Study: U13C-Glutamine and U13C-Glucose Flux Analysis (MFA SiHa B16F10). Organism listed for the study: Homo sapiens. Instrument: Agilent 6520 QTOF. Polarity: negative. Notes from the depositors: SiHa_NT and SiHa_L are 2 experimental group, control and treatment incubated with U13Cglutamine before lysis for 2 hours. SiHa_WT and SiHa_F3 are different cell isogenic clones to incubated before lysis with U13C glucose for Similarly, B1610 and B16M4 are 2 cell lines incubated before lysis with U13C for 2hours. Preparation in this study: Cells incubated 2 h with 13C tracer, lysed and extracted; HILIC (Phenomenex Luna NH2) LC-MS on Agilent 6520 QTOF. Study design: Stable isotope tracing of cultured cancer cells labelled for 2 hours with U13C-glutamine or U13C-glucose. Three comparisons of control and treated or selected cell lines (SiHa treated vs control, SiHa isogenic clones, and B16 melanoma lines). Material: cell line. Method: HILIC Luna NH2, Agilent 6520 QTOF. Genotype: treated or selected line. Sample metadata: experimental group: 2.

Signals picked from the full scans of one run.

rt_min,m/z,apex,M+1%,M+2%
8.32,330.120,1.7e3,-,-
8.32,321.104,1.3e3,-,-
8.32,800.546,1.1e3,61,-
8.36,259.096,2.0e3,-,-
8.36,275.095,1.3e3,-,-
8.37,331.119,1.1e3,-,-
8.37,806.591,1.0e3,-,-
8.37,153.065,9.6e2,-,-
8.37,176.980,9.3e2,-,-
8.39,140.032,2.0e3,-,-
8.39,289.063,1.7e3,-,-
8.39,375.147,1.3e3,-,-
8.39,318.090,1.2e3,-,-
8.39,319.138,1.2e3,-,-
8.41,235.178,1.3e3,-,-
8.41,329.090,1.1e3,-,-
8.42,375.152,1.2e3,-,-
8.42,869.664,9.6e2,-,-
8.44,236.017,1.1e3,-,-
8.46,176.037,2.7e3,-,-
8.47,316.111,2.0e3,-,-
8.47,215.039,1.7e3,-,-
8.47,572.488,1.7e3,-,-
8.47,680.568,1.3e3,-,-
8.47,353.135,9.8e2,-,-
8.49,802.587,1.3e3,-,-
8.51,575.497,1.5e3,-,-
8.52,800.549,1.4e3,-,-
8.52,822.575,1.2e3,-,-
8.54,181.964,1.4e3,-,-
8.54,805.601,1.1e3,-,-
8.56,576.495,1.7e3,38,-
8.56,465.169,1.3e3,-,-
8.57,574.493,3.1e3,-,-
8.59,176.007,2.3e3,-,-
8.59,178.005,9.9e2,-,-
8.59,316.061,9.8e2,-,-
8.61,519.109,2.7e3,-,-
8.61,215.034,2.2e3,-,-
8.61,372.143,1.2e3,-,-
8.64,804.600,1.9e3,-,-
8.64,691.979,1.8e3,-,-
8.64,753.550,1.8e3,-,-
8.64,120.042,1.7e3,-,-
8.64,445.219,1.2e3,-,-
8.64,124.994,1.2e3,-,-
8.64,1176.232,1.1e3,-,-
8.64,1000.918,1.1e3,-,-
8.64,1030.013,1.1e3,-,-
8.64,237.090,9.4e2,-,-
8.66,316.110,1.2e3,-,-
8.66,685.593,9.5e2,-,-
8.67,292.070,2.4e3,-,-
8.69,778.563,2.3e3,-,-
8.69,845.623,1.2e3,-,-
8.71,332.091,1.1e3,-,-
8.71,372.148,9.6e2,-,-
8.72,828.582,1.1e3,-,-
8.72,262.061,1.0e3,-,-
8.72,390.124,9.4e2,-,-
8.74,573.493,2.0e3,-,-
8.74,330.085,1.4e3,-,-
8.74,847.609,9.3e2,-,-
8.77,752.543,2.3e3,-,-
8.77,331.100,1.8e3,-,-
8.77,683.588,1.4e3,-,-
8.79,635.207,3.0e3,-,-
8.79,327.028,2.4e3,-,-
8.79,637.207,1.8e3,-,-
8.81,810.548,9.3e2,-,-
8.82,684.591,2.0e3,-,-
8.82,193.050,1.4e3,-,-
8.82,808.560,1.2e3,-,-
8.82,178.003,1.0e3,-,-
8.82,306.066,9.7e2,-,-
8.84,328.155,9.8e2,-,-
8.86,794.553,3.1e3,-,-
8.87,754.549,2.3e3,-,-
8.87,828.572,1.1e3,65,88
8.89,204.064,2.5e3,-,-
8.89,804.594,1.8e3,-,-
8.89,796.557,1.7e3,-,-
8.89,784.570,1.1e3,-,-
8.89,346.093,1.1e3,-,-
8.89,120.045,1.1e3,-,-
8.91,680.570,1.5e3,-,-
8.91,445.219,1.3e3,-,-
8.91,245.090,1.2e3,-,-
8.91,826.559,1.2e3,-,-
8.92,701.526,2.3e3,-,-
8.92,326.030,2.2e3,-,-
8.92,800.552,1.2e3,-,-
8.92,465.162,1.1e3,-,-
8.92,271.148,1.0e3,-,-
8.94,779.567,2.1e3,-,-
8.94,210.930,1.2e3,-,-
8.96,290.063,1.4e3,-,-
8.96,227.197,1.1e3,-,-
8.97,682.586,3.0e3,-,-
8.97,339.032,2.6e3,-,-
8.97,636.210,1.9e3,-,-
8.97,193.052,1.4e3,-,-
8.97,846.509,1.1e3,-,-
8.99,423.087,1.3e3,-,-
8.99,208.069,1.1e3,-,-
8.99,465.167,1.0e3,-,-
8.99,686.599,1.0e3,-,-
8.99,275.051,9.6e2,-,-
9.01,346.087,1.0e3,-,-
9.02,368.244,1.8e3,-,-
9.04,726.541,1.9e3,-,-
9.04,798.566,1.1e3,-,-
9.06,677.546,1.1e3,-,-
9.07,288.065,2.7e3,-,-
9.07,176.036,1.7e3,-,-
9.07,816.565,1.6e3,54,-
9.07,242.078,1.5e3,-,-
9.07,755.552,1.3e3,-,-
9.09,369.240,2.8e3,-,-
9.09,444.133,2.0e3,-,-
9.09,521.111,1.5e3,-,-
9.09,702.531,1.1e3,-,-
9.11,327.032,2.1e3,-,-
9.11,245.092,1.5e3,-,-
9.11,846.519,1.3e3,-,-
9.11,520.111,1.2e3,-,-
9.12,389.120,3.3e3,-,-
9.12,795.559,1.8e3,-,-
9.12,372.141,1.5e3,-,-
9.12,232.048,1.0e3,-,-
9.12,262.057,1.0e3,-,-
9.14,777.559,2.2e3,-,-
9.14,797.561,1.7e3,-,-
9.14,810.547,1.0e3,-,-
9.16,815.562,2.5e3,-,-
9.16,391.118,1.6e3,-,-
9.16,242.076,1.2e3,-,-
9.16,332.912,9.9e2,-,-
9.17,217.116,9.9e2,-,-
9.19,327.027,2.5e3,-,-
9.19,373.121,1.3e3,-,-
9.19,333.103,1.2e3,-,-
9.21,255.093,1.1e3,-,-
9.22,328.149,1.3e3,-,-
9.22,756.554,1.2e3,-,-
9.22,423.093,1.2e3,-,-
9.24,289.063,1.3e3,-,-
9.24,250.041,1.1e3,-,-
9.24,807.596,1.1e3,-,-
9.24,420.145,1.0e3,-,-
9.26,332.089,1.6e3,-,-
9.27,415.168,9.4e2,-,-
9.31,285.100,1.4e3,-,-
9.31,521.114,1.2e3,-,-
9.31,422.112,1.1e3,-,-
9.32,330.081,2.5e3,-,-
9.32,304.066,1.7e3,-,-
9.32,217.028,1.4e3,-,-
9.32,846.536,1.3e3,-,-
9.34,556.195,1.8e3,-,-
9.34,120.041,1.4e3,-,-
9.34,391.122,1.3e3,37,-
9.34,353.138,9.5e2,-,-
9.36,501.098,1.1e3,-,-
9.39,781.570,3.0e3,-,-
9.39,276.047,1.9e3,-,-
9.39,796.569,1.5e3,-,-
9.39,300.031,9.7e2,-,-
9.41,132.011,1.8e3,-,-
9.41,846.521,1.5e3,-,-
9.41,218.080,1.1e3,-,-
9.41,763.535,9.9e2,-,-
9.42,806.586,1.6e3,-,-
9.42,333.099,1.1e3,-,-
9.42,227.201,1.0e3,-,-
9.42,220.057,1.0e3,-,-
9.42,727.543,9.7e2,-,-
9.44,263.052,3.0e3,15,-
9.44,417.073,1.5e3,-,-
9.46,551.181,1.4e3,-,-
9.46,372.133,1.3e3,-,-
9.46,174.205,1.1e3,-,-
9.46,326.034,1.1e3,-,-
9.46,401.004,9.8e2,-,-
9.46,445.198,9.7e2,-,-
9.46,232.049,9.5e2,-,-
9.47,248.042,3.2e3,-,-
9.47,782.565,2.9e3,-,-
9.47,218.084,1.3e3,-,-
9.47,343.100,1.0e3,-,-
9.47,555.188,1.0e3,-,-
9.49,316.062,1.7e3,-,-
9.49,210.064,1.0e3,-,-
9.49,554.183,9.4e2,-,-
9.51,559.198,1.8e3,-,-
9.51,290.068,1.4e3,-,-
9.51,292.072,1.4e3,-,-
9.52,147.066,1.4e3,-,-
9.52,400.999,1.0e3,-,-
9.54,333.104,1.2e3,-,-
9.54,365.028,1.1e3,-,-
9.54,402.137,1.1e3,-,-
9.54,372.138,1.1e3,-,-
9.54,356.992,1.1e3,-,-
9.56,276.931,1.6e3,-,-
9.56,336.897,1.5e3,-,-
9.56,317.094,1.4e3,-,-
9.56,285.096,1.4e3,-,-
9.57,783.571,2.2e3,-,-
9.57,306.074,1.6e3,-,-
9.57,810.559,1.1e3,-,-
9.57,846.541,1.1e3,-,-
9.57,375.128,1.1e3,-,-
9.57,431.173,1.0e3,-,-
9.59,257.924,2.7e3,-,-
9.59,762.528,2.0e3,-,-
9.59,808.569,2.0e3,-,-
9.59,332.089,1.6e3,-,-
9.59,795.554,1.6e3,-,-
9.59,464.298,1.6e3,29,-
9.59,286.912,1.4e3,-,-
9.59,326.027,1.2e3,-,-
9.59,306.069,1.2e3,-,-
9.59,753.545,1.0e3,-,-
9.59,833.613,9.9e2,-,-
9.59,148.070,9.7e2,-,-
9.61,259.919,2.5e3,-,-
9.61,232.923,2.2e3,-,-
9.61,314.903,2.2e3,-,-
9.61,260.918,1.7e3,-,-
9.61,539.139,1.6e3,-,-
9.61,830.586,1.3e3,63,-
9.61,380.902,1.1e3,-,-
9.61,811.562,1.1e3,-,-
9.61,367.026,1.0e3,-,-
9.62,210.930,2.5e3,-,-
9.62,198.952,2.1e3,-,-
9.62,316.065,1.7e3,-,-
9.62,766.542,1.0e3,-,-
9.64,311.910,1.7e3,-,-
9.64,303.076,1.3e3,-,-
9.64,176.040,1.2e3,-,-
9.64,553.182,9.5e2,-,-
9.66,329.092,3.0e3,-,-
9.66,328.151,2.8e3,-,-
9.66,276.049,1.7e3,-,-
9.66,329.920,1.6e3,-,-
9.66,809.573,1.3e3,-,-
9.66,250.041,1.2e3,-,-
9.66,684.592,1.2e3,-,-
9.66,217.029,1.2e3,-,-
9.66,297.028,9.8e2,-,-
9.66,359.109,9.3e2,-,-
9.67,389.123,3.1e3,-,-
9.67,388.128,2.9e3,-,-
9.67,258.144,2.3e3,-,-
9.67,423.179,1.8e3,-,-
9.67,372.135,1.5e3,-,-
9.67,730.546,1.2e3,-,-
9.67,374.134,1.1e3,-,-
9.69,221.105,2.8e3,-,-
9.69,262.059,1.4e3,-,-
9.69,364.125,1.3e3,-,-
9.69,394.970,1.3e3,-,-
9.69,415.165,1.2e3,-,-
9.69,804.580,1.2e3,-,-
9.71,173.090,1.2e3,-,-
9.72,395.967,1.7e3,-,-
9.72,286.928,1.6e3,-,-
9.72,795.561,1.5e3,-,-
9.72,392.959,1.5e3,-,-
9.72,277.069,1.1e3,-,-
9.72,811.576,9.7e2,-,-
9.72,769.552,9.3e2,-,-
9.74,215.066,3.3e3,-,-
9.74,272.984,2.3e3,-,-
9.74,802.564,2.0e3,63,-
9.74,217.115,1.8e3,-,-
9.74,840.574,1.7e3,61,-
9.74,289.945,1.4e3,-,-
9.76,283.090,2.3e3,-,-
9.76,286.103,2.1e3,-,-
9.76,225.083,1.6e3,-,-
9.76,828.571,1.2e3,58,-
9.76,130.053,1.2e3,-,-
9.76,148.990,1.2e3,-,-
9.76,774.551,1.1e3,-,-
9.76,326.106,1.0e3,-,-
9.76,269.978,1.0e3,-,-
9.77,188.041,2.3e3,-,-
9.77,352.130,2.1e3,-,-
9.77,196.007,1.4e3,-,-
9.77,186.110,1.2e3,-,-
9.77,834.594,1.0e3,-,-
9.77,353.135,9.8e2,-,-
9.77,326.101,9.4e2,-,-
9.79,201.057,2.9e3,-,-
9.79,309.082,2.8e3,-,-
9.79,298.990,2.2e3,-,-
9.79,308.095,1.5e3,-,-
9.79,144.045,1.5e3,-,-
9.79,311.092,1.4e3,-,-
9.79,294.081,1.3e3,-,-
9.79,280.083,1.2e3,-,-
9.79,135.045,1.1e3,-,-
9.79,323.093,1.0e3,-,-
9.79,114.024,1.0e3,-,-
9.81,115.021,3.0e3,-,-
9.81,388.122,2.8e3,-,-
9.81,117.033,1.8e3,-,-
9.81,152.001,1.7e3,-,-
9.81,208.070,1.7e3,-,-
9.81,525.293,1.3e3,56,-
9.81,292.065,1.0e3,-,-
9.81,244.131,1.0e3,-,-
9.81,262.062,1.0e3,-,-
9.81,559.200,9.5e2,-,-
9.82,239.069,2.0e3,-,-
9.82,282.083,1.6e3,-,-
9.82,279.067,1.5e3,-,-
9.82,120.038,1.4e3,-,-
9.82,581.251,1.2e3,-,-
9.82,1013.037,1.1e3,-,-
9.82,244.127,1.0e3,-,-
9.84,272.988,1.4e3,-,-
9.84,330.086,1.2e3,-,-
9.86,291.997,2.7e3,-,-
9.86,408.079,2.4e3,28,-
9.86,271.151,1.4e3,-,-
9.86,419.094,1.1e3,-,-
9.87,288.985,2.5e3,-,-
9.87,519.111,1.8e3,-,-
9.87,405.069,1.6e3,-,-
9.87,422.103,1.4e3,-,-
9.87,444.133,1.3e3,-,-
9.87,637.212,1.3e3,-,-
9.87,290.999,1.3e3,-,-
9.87,227.198,1.2e3,-,-
9.87,192.997,1.1e3,-,-
9.87,521.118,9.3e2,-,-
9.89,391.117,1.0e3,-,-
9.91,129.054,9.6e2,-,-
9.92,326.032,1.2e3,-,-
9.92,423.097,1.1e3,-,-
9.92,521.108,9.3e2,-,-
9.96,160.060,2.8e3,-,-
9.96,129.019,1.1e3,-,-
9.96,830.607,1.1e3,-,-
9.96,210.934,9.4e2,-,-
9.97,199.071,2.1e3,-,-
9.97,248.041,1.1e3,-,-
9.97,316.111,1.1e3,-,-
9.99,116.071,2.3e3,-,-
10.01,304.064,2.1e3,24,-
10.01,522.278,1.2e3,-,-
10.01,104.035,1.0e3,-,-
10.02,130.087,9.5e2,-,-
10.06,144.031,1.6e3,-,-
10.06,331.115,1.3e3,-,-
10.07,161.993,1.5e3,-,-
10.09,226.089,2.4e3,-,-
10.09,804.606,2.1e3,-,-
10.09,399.057,1.2e3,-,-
10.09,126.017,1.1e3,-,-
10.11,558.361,1.5e3,-,-
10.11,147.082,1.3e3,-,-
10.11,451.178,1.2e3,-,-
10.11,180.065,1.1e3,-,-
10.11,446.193,1.1e3,-,-
10.12,276.061,2.3e3,-,-
10.12,212.020,1.4e3,-,-
10.12,324.075,1.3e3,-,-
10.12,778.579,1.2e3,-,-
10.12,278.063,1.0e3,-,-
10.12,240.085,9.7e2,-,-
10.14,465.169,1.9e3,-,-
10.14,406.157,1.1e3,-,-
10.14,453.178,1.0e3,-,-
10.16,392.069,1.8e3,-,-
10.16,549.174,1.3e3,-,-
10.17,216.086,3.1e3,-,-
10.17,285.099,2.8e3,-,-
10.17,248.046,1.0e3,-,-
10.17,331.269,9.4e2,-,-
10.19,225.089,1.4e3,-,-
10.21,289.060,1.1e3,-,-
10.21,730.540,1.1e3,-,-
10.22,212.023,1.5e3,-,-
10.22,281.095,1.3e3,-,-
10.24,215.042,1.0e3,-,-
10.26,211.077,1.2e3,-,-
10.26,790.563,9.7e2,-,-
10.27,131.044,1.3e3,-,-
10.27,331.114,1.3e3,-,-
10.27,805.610,1.1e3,-,-
10.27,171.138,1.1e3,-,-
10.29,372.109,1.7e3,-,-
10.29,130.085,1.3e3,-,-
10.31,217.072,1.5e3,-,-
10.31,832.607,1.1e3,-,-
